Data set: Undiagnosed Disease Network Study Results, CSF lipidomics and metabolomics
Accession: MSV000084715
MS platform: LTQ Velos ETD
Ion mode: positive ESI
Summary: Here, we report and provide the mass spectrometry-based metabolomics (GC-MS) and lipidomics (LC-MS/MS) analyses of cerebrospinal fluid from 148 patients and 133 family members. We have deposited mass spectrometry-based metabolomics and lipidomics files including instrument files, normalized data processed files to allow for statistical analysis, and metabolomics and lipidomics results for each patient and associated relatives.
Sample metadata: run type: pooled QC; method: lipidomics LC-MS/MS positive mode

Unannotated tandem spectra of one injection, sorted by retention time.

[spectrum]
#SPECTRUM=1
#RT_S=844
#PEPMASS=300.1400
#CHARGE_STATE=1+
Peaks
168.1709 ... 13
182.1570 ... 10
185.1380 ... 8
208.2181 ... 8
232.2157 ... 10
240.1427 ... 15
241.0633 ... 9
242.0262 ... 23
256.1169 ... 25
259.0488 ... 14
264.9479 ... 19
282.1695 ... 47
283.1962 ... 100
292.0291 ... 9

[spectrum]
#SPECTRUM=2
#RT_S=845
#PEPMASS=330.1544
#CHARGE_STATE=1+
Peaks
145.1531 ... 43
185.9846 ... 100
207.1453 ... 35
238.2072 ... 21
256.2899 ... 27
258.1473 ... 39
268.3192 ... 47
269.1516 ... 22
270.1882 ... 78
272.1546 ... 27
273.0823 ... 17
311.1344 ... 25
312.1656 ... 82
313.0822 ... 41

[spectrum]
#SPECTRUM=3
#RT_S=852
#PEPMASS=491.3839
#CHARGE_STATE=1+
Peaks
109.1009 ... 11
146.8786 ... 7
156.1387 ... 13
164.9205 ... 56
174.1489 ... 100
228.9422 ... 9
250.3070 ... 7
270.2419 ... 25
357.1467 ... 40
371.1630 ... 87
372.1692 ... 17
381.1833 ... 10
405.8419 ... 8
462.1661 ... 9

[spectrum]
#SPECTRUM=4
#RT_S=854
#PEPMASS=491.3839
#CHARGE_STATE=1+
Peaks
174.1796 ... 39
270.2881 ... 25
371.2001 ... 27
431.1133 ... 28
432.2121 ... 22
433.1645 ... 44
435.3949 ... 15
454.5070 ... 18
455.2150 ... 50
456.2657 ... 20
473.3014 ... 100
474.3306 ... 51
482.7956 ... 44
483.4774 ... 18

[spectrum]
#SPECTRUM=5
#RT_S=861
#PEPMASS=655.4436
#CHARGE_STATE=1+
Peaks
529.3138 ... 33
561.3526 ... 21
570.5619 ... 35
595.4006 ... 26
596.7794 ... 53
597.5237 ... 100
599.2643 ... 94
612.0566 ... 26
614.7590 ... 26
619.1895 ... 89
623.3832 ... 59
635.8593 ... 31
637.5952 ... 71
638.4899 ... 70

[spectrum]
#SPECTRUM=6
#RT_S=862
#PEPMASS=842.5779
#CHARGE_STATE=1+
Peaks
505.5117 ... 17
702.4487 ... 26
713.1617 ... 18
724.9640 ... 21
757.0594 ... 19
767.4646 ... 17
773.4262 ... 25
781.8948 ... 53
782.8055 ... 64
783.4615 ... 19
784.5370 ... 40
786.0599 ... 20
806.4741 ... 56
824.4579 ... 100

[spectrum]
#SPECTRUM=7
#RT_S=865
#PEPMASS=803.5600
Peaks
203.0756 ... 7
204.0651 ... 5
219.0910 ... 100
220.1242 ... 73
221.1255 ... 20
562.2565 ... 3
729.6245 ... 6
730.4763 ... 11
784.7120 ... 5
785.8398 ... 23
786.4704 ... 63

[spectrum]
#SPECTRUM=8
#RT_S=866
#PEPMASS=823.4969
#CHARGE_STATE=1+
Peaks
127.0153 ... 11
197.0575 ... 3
227.0683 ... 25
245.0938 ... 11
309.2778 ... 9
339.2894 ... 36
401.2085 ... 19
465.2973 ... 83
527.2152 ... 5
549.2812 ... 3
639.4380 ... 83
766.4401 ... 4
767.4423 ... 15
823.4890 ... 100

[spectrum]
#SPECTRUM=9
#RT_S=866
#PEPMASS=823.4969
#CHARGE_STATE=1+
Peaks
465.2620 ... 16
639.4099 ... 17
765.3723 ... 100

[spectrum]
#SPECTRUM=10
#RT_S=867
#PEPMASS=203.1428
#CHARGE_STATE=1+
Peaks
105.0521 ... 11
121.1617 ... 21
123.0643 ... 21
133.1501 ... 15
143.1318 ... 100
145.1189 ... 9
147.0927 ... 28
149.1735 ... 16
159.0212 ... 27
161.1131 ... 60
170.2204 ... 10
175.0031 ... 46
185.1942 ... 63
187.2244 ... 41

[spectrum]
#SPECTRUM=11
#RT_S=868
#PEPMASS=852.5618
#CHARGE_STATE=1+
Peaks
465.3030 ... 19
552.4708 ... 4
634.4547 ... 4
639.4858 ... 19
764.0876 ... 3
765.3912 ... 100
766.0384 ... 5
778.4522 ... 4
796.2776 ... 4
834.4167 ... 31

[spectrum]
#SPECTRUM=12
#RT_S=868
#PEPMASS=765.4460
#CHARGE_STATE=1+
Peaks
127.0154 ... 65
189.0310 ... 19
197.0576 ... 5
213.0519 ... 4
227.0681 ... 81
241.0627 ... 7
245.0938 ... 62
301.1562 ... 6
309.2788 ... 31
339.2893 ... 100
401.2087 ... 63
465.2974 ... 93
639.4382 ... 87
765.4387 ... 6

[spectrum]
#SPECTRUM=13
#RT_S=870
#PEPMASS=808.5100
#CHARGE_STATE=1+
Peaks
152.0069 ... 7
153.0106 ... 1
219.1745 ... 3
220.1778 ... 3
241.1566 ... 4
242.1599 ... 3
243.1629 ... 1
370.1739 ... 13
371.1770 ... 13
372.1797 ... 5
588.3414 ... 3
589.3449 ... 9
590.3476 ... 9
808.5148 ... 100

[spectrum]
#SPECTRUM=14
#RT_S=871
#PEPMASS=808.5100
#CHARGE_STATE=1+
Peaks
241.1689 ... 8
242.1119 ... 6
370.1667 ... 45
371.1467 ... 43
372.1218 ... 14
588.3716 ... 33
589.3485 ... 100
590.3281 ... 81

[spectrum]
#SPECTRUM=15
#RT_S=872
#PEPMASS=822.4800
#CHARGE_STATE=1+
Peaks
300.0364 ... 10
343.2799 ... 3
386.2108 ... 17
518.2655 ... 25
548.3181 ... 6
604.2358 ... 100
604.9099 ... 5
763.6288 ... 8
764.5497 ... 15
766.4197 ... 49
804.2058 ... 4
805.5683 ... 8

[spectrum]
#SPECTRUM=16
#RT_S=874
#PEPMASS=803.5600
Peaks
203.1000 ... 5
204.0761 ... 3
219.1314 ... 100
220.1575 ... 74
221.1335 ... 16
561.2664 ... 4
562.3409 ... 4
729.4403 ... 5
730.5163 ... 11
785.0822 ... 8
786.3924 ... 81

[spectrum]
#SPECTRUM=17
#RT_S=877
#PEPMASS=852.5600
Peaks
465.4296 ... 32
764.7828 ... 32
765.5784 ... 100
767.2490 ... 45
768.1013 ... 40
792.8043 ... 32
793.5353 ... 64
794.5021 ... 87
795.5031 ... 37
808.6978 ... 32
814.9410 ... 33
816.8074 ... 59
834.6330 ... 48
835.6315 ... 81

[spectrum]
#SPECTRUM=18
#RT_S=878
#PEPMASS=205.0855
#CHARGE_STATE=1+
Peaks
204.1467 ... 100
205.0858 ... 11
205.1223 ... 18
205.1483 ... 58
205.1942 ... 13

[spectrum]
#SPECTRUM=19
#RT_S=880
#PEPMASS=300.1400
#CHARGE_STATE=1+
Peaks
97.0938 ... 20
190.1823 ... 18
215.1686 ... 9
226.0762 ... 10
230.1984 ... 27
237.1507 ... 26
244.9991 ... 9
254.3025 ... 18
258.1553 ... 14
259.2584 ... 9
260.2537 ... 9
271.2539 ... 14
282.1899 ... 76
283.1469 ... 100

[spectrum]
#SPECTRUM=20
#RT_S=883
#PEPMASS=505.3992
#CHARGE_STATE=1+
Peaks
385.0003 ... 32
407.2506 ... 34
420.9458 ... 23
445.1858 ... 34
446.1586 ... 18
447.3432 ... 38
448.3120 ... 15
449.4752 ... 13
462.8486 ... 18
464.0580 ... 13
469.7318 ... 21
487.5201 ... 62
488.3682 ... 73
497.0240 ... 100

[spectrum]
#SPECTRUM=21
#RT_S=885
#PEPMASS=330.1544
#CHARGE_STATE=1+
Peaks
145.1553 ... 12
185.9879 ... 100
207.0869 ... 23
258.1020 ... 21
268.1818 ... 42
270.3297 ... 47
271.1907 ... 16
272.1674 ... 8
273.0078 ... 8
294.0609 ... 13
295.1555 ... 7
311.2658 ... 21
312.3164 ... 47
313.2393 ... 17

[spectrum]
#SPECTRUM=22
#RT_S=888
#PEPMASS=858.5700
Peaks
640.2867 ... 26
742.8387 ... 26
772.6652 ... 31
773.5347 ... 100
776.7074 ... 40
798.1650 ... 61
799.3651 ... 69
800.3286 ... 49
801.1537 ... 40
820.6339 ... 40
822.4946 ... 58
826.5305 ... 42
840.2573 ... 69
841.5173 ... 64

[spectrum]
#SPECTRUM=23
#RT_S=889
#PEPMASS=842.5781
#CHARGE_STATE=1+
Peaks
485.2025 ... 9
542.3712 ... 8
725.9039 ... 10
757.3547 ... 20
782.3022 ... 12
783.4089 ... 27
784.3935 ... 21
785.2523 ... 20
797.5424 ... 100
806.2995 ... 10
807.1369 ... 11
810.5685 ... 9
824.6997 ... 22
825.5466 ... 16

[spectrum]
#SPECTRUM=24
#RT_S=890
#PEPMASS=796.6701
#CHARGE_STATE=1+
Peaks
182.0324 ... 5
314.1263 ... 11
369.1828 ... 7
370.1891 ... 11
440.1346 ... 44
482.5066 ... 16
496.1971 ... 55
497.1993 ... 3
614.5999 ... 3
670.6630 ... 100

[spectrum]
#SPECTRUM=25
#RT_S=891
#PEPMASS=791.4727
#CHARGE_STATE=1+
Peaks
195.0416 ... 26
433.2711 ... 100
434.2673 ... 4
439.1287 ... 33
495.1909 ... 47
733.4162 ... 3
791.4642 ... 7

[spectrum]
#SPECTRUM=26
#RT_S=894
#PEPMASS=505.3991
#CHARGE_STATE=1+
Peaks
206.1509 ... 16
385.3098 ... 19
386.9597 ... 9
407.2205 ... 100
408.2691 ... 20
420.5100 ... 9
445.0056 ... 18
447.1318 ... 14
447.9830 ... 12
469.2739 ... 12
487.4185 ... 25
488.3537 ... 33
496.8991 ... 47
497.5704 ... 12

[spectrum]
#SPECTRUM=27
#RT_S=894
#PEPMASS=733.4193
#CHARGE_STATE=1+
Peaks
165.0312 ... 5
195.0419 ... 73
245.0940 ... 3
433.2715 ... 100
439.1284 ... 54
495.1912 ... 34

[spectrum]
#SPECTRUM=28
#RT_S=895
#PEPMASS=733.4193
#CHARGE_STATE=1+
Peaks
433.1989 ... 100
495.1262 ... 17
677.2826 ... 18

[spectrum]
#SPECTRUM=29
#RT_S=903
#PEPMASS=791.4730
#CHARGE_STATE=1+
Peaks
402.2683 ... 19
403.1926 ... 14
433.3472 ... 5
491.2158 ... 75
509.2064 ... 26
510.1637 ... 29
665.3723 ... 77
731.2218 ... 7
733.2823 ... 100
734.0671 ... 8
759.5643 ... 5
773.3668 ... 19
774.4696 ... 9
791.4817 ... 39

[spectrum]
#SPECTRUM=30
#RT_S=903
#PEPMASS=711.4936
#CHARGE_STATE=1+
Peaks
119.0853 ... 38
192.0031 ... 32
240.2274 ... 7
276.0510 ... 7
308.0180 ... 6
314.0567 ... 6
331.6649 ... 6
343.1498 ... 6
349.3826 ... 7
397.4034 ... 6
456.5586 ... 7
499.4519 ... 6
640.0932 ... 6
711.4869 ... 100

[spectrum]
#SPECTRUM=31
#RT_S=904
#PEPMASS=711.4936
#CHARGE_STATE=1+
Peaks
552.7255 ... 33
595.2133 ... 27
625.9456 ... 34
627.1326 ... 24
648.4437 ... 25
651.4438 ... 67
652.2855 ... 24
653.3666 ... 100
654.2966 ... 28
675.3779 ... 44
692.8971 ... 31
693.7065 ... 61
694.5637 ... 24
702.8210 ... 68

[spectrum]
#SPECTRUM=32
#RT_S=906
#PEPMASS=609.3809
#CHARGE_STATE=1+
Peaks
343.2599 ... 11
363.2232 ... 18
419.2217 ... 100
475.2637 ... 50
490.7850 ... 10
548.9069 ... 12
550.1404 ... 9
551.2692 ... 29
552.5151 ... 14
553.3863 ... 32
590.8577 ... 18
591.5277 ... 26
592.3825 ... 22
609.3865 ... 44

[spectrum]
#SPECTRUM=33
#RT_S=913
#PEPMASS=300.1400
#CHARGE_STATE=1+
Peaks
80.9530 ... 4
111.0964 ... 4
188.0086 ... 10
200.0429 ... 4
212.9843 ... 7
240.1249 ... 11
241.0085 ... 8
242.0166 ... 9
254.0358 ... 4
258.1206 ... 18
265.2304 ... 5
266.2436 ... 5
282.0640 ... 40
283.2496 ... 100

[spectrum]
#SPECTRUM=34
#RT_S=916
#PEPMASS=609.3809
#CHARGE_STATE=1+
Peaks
355.1329 ... 27
469.3305 ... 39
475.2743 ... 49
524.0458 ... 26
525.1232 ... 62
549.2569 ... 91
551.2021 ... 70
552.1894 ... 30
572.8469 ... 66
573.6367 ... 26
590.6909 ... 43
591.4830 ... 91
592.3972 ... 100
599.9836 ... 25

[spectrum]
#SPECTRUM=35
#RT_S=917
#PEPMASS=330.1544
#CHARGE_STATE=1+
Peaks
145.1279 ... 31
171.1382 ... 13
186.0761 ... 100
187.1390 ... 14
207.0973 ... 23
237.0683 ... 13
255.2252 ... 13
256.2103 ... 21
258.1874 ... 42
268.3084 ... 36
270.2458 ... 82
311.2865 ... 24
312.3225 ... 70
313.2485 ... 31

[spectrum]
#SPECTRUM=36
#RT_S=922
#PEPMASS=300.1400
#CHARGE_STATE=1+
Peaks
98.9972 ... 7
160.1732 ... 5
162.1183 ... 8
168.1481 ... 6
182.0340 ... 7
215.9125 ... 4
240.1655 ... 4
242.1322 ... 28
242.9917 ... 11
268.3102 ... 6
272.0971 ... 6
280.3142 ... 5
282.1978 ... 63
283.2045 ... 100

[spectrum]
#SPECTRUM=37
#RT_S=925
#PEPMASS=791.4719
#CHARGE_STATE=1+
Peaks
290.7313 ... 3
313.1197 ... 8
369.1829 ... 9
419.2576 ... 12
430.7314 ... 3
439.1281 ... 45
441.2376 ... 3
464.9265 ... 3
495.1903 ... 74
607.4116 ... 100
733.4230 ... 6
737.3501 ... 3

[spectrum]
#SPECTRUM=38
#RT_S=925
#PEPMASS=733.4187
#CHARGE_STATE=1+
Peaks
147.1170 ... 3
179.0469 ... 3
181.0262 ... 18
195.0420 ... 4
283.1095 ... 5
313.1201 ... 33
369.1828 ... 31
419.2563 ... 31
439.1286 ... 72
495.1913 ... 65
551.3506 ... 4
607.4126 ... 100

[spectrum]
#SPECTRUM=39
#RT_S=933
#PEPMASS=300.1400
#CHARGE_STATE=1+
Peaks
144.1479 ... 16
168.1247 ... 26
179.0077 ... 20
182.1223 ... 13
185.9375 ... 15
210.0362 ... 19
228.1150 ... 14
239.8730 ... 23
240.8745 ... 25
242.9674 ... 23
258.2469 ... 12
259.1365 ... 19
282.2261 ... 100
283.2524 ... 83

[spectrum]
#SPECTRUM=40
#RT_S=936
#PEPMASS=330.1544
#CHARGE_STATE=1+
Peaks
145.1601 ... 31
186.0157 ... 100
207.0027 ... 21
238.1873 ... 9
256.2485 ... 10
258.1310 ... 21
268.2985 ... 41
269.2652 ... 23
270.2102 ... 70
271.0344 ... 21
272.0970 ... 17
311.2552 ... 23
312.2763 ... 49
313.2448 ... 33

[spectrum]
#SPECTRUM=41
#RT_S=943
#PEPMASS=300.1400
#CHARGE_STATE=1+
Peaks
134.0573 ... 10
168.0517 ... 6
213.0904 ... 9
226.1985 ... 10
240.2913 ... 33
243.2043 ... 17
245.1486 ... 16
246.2076 ... 11
257.1863 ... 9
258.2394 ... 14
269.1294 ... 10
272.2017 ... 10
282.2862 ... 100
283.2528 ... 91

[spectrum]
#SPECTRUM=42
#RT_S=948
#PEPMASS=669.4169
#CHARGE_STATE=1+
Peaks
367.3156 ... 4
369.1638 ... 14
457.5245 ... 5
553.2072 ... 4
557.2189 ... 7
584.2766 ... 5
609.1403 ... 5
609.8692 ... 3
611.3326 ... 66
612.2339 ... 4
613.2701 ... 100
633.4191 ... 4
640.7305 ... 5
651.0517 ... 3

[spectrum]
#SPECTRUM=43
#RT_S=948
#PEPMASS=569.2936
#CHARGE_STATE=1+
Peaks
401.1071 ... 19
457.1693 ... 100
513.2318 ... 15

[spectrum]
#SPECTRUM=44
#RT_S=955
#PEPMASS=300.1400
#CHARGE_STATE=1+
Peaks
165.0814 ... 7
167.9869 ... 17
199.0225 ... 8
212.0882 ... 14
225.2756 ... 9
240.0361 ... 15
241.1534 ... 30
245.0065 ... 22
258.3062 ... 23
258.9717 ... 9
264.0180 ... 22
269.0897 ... 9
282.0364 ... 83
283.2008 ... 100

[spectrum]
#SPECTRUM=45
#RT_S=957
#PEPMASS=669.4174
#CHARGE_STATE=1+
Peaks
90.9939 ... 5
121.1026 ... 5
181.0262 ... 16
208.0049 ... 8
245.0945 ... 5
283.1083 ... 13
313.1204 ... 19
369.1823 ... 100
379.6505 ... 6
400.9036 ... 5
410.8526 ... 5
499.2302 ... 10
557.2062 ... 49
613.2684 ... 92

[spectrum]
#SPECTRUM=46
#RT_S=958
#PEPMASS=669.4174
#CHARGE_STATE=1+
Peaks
369.2783 ... 8
557.3177 ... 8
584.1205 ... 4
606.5020 ... 4
609.4460 ... 3
611.3757 ... 7
613.3254 ... 100
633.1277 ... 4
651.2518 ... 12
652.4058 ... 4

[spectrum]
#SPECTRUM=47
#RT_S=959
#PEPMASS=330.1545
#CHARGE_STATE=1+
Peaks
145.1130 ... 21
179.2116 ... 11
186.0681 ... 100
207.0150 ... 29
238.2327 ... 14
242.1405 ... 8
258.0023 ... 19
268.2843 ... 38
270.2089 ... 66
272.2477 ... 21
272.9646 ... 15
311.3602 ... 18
312.1649 ... 45
313.1467 ... 25

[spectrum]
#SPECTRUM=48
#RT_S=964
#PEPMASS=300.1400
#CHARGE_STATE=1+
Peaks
107.9576 ... 10
157.1005 ... 10
186.1700 ... 5
196.0972 ... 6
214.7596 ... 8
240.0577 ... 23
242.0540 ... 6
245.0392 ... 16
255.2784 ... 11
256.0694 ... 7
269.0724 ... 6
271.2271 ... 8
282.2067 ... 54
283.2300 ... 100

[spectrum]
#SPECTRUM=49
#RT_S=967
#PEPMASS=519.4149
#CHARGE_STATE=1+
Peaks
311.2567 ... 34
377.3194 ... 14
434.1708 ... 23
434.9693 ... 26
459.2227 ... 60
460.8391 ... 59
461.6739 ... 21
463.3004 ... 17
475.9721 ... 20
477.1788 ... 28
483.4048 ... 48
501.2692 ... 100
502.3434 ... 37
504.3441 ... 16

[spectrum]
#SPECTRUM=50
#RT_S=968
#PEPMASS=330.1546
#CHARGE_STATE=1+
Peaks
145.0926 ... 22
186.1117 ... 100
207.0497 ... 36
237.0974 ... 19
256.2246 ... 13
258.0421 ... 20
268.2694 ... 26
269.2952 ... 21
270.2819 ... 85
271.1749 ... 11
272.1315 ... 11
311.2560 ... 19
312.3028 ... 51
313.3166 ... 24

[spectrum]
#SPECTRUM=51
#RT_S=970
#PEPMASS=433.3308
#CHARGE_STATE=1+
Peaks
85.0828 ... 44
99.0812 ... 22
127.0833 ... 81
141.0553 ... 81
148.9756 ... 30
275.1256 ... 91
289.0862 ... 100
293.1117 ... 26
307.1389 ... 22
320.9249 ... 6
374.9510 ... 6
397.1580 ... 5
415.3708 ... 12
416.2384 ... 17

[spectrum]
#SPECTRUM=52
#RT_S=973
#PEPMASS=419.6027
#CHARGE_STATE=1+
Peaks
100.1119 ... 100
119.1289 ... 11

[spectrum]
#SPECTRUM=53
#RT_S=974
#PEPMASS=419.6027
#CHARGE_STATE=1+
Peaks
100.1173 ... 18
345.5298 ... 12
346.5348 ... 100

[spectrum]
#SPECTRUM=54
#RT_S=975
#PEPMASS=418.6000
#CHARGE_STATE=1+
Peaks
344.8624 ... 6
347.3231 ... 100

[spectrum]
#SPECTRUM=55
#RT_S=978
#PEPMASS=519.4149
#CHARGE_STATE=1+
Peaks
311.2288 ... 10
378.9985 ... 8
400.1437 ... 9
403.2686 ... 15
459.2537 ... 31
460.8566 ... 27
461.9626 ... 9
477.4308 ... 13
482.8978 ... 12
483.7333 ... 10
501.3188 ... 100
502.2598 ... 14
510.7955 ... 17
513.8342 ... 9

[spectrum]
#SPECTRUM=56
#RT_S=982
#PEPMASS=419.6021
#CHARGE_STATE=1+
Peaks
100.1120 ... 100
119.1289 ... 9

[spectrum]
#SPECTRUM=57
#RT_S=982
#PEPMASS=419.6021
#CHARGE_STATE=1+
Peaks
100.0934 ... 100
101.1177 ... 3
274.9648 ... 6

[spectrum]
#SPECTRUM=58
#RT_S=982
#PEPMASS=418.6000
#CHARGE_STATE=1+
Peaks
100.1119 ... 100
119.1289 ... 9

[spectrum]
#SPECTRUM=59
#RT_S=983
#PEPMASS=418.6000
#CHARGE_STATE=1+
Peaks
100.0746 ... 100
119.0751 ... 5

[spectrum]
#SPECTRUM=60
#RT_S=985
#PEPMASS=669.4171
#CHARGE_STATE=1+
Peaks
369.0672 ... 4
532.3927 ... 9
553.1886 ... 5
571.7125 ... 4
611.3396 ... 100
612.1807 ... 4
613.2408 ... 65
669.4188 ... 43
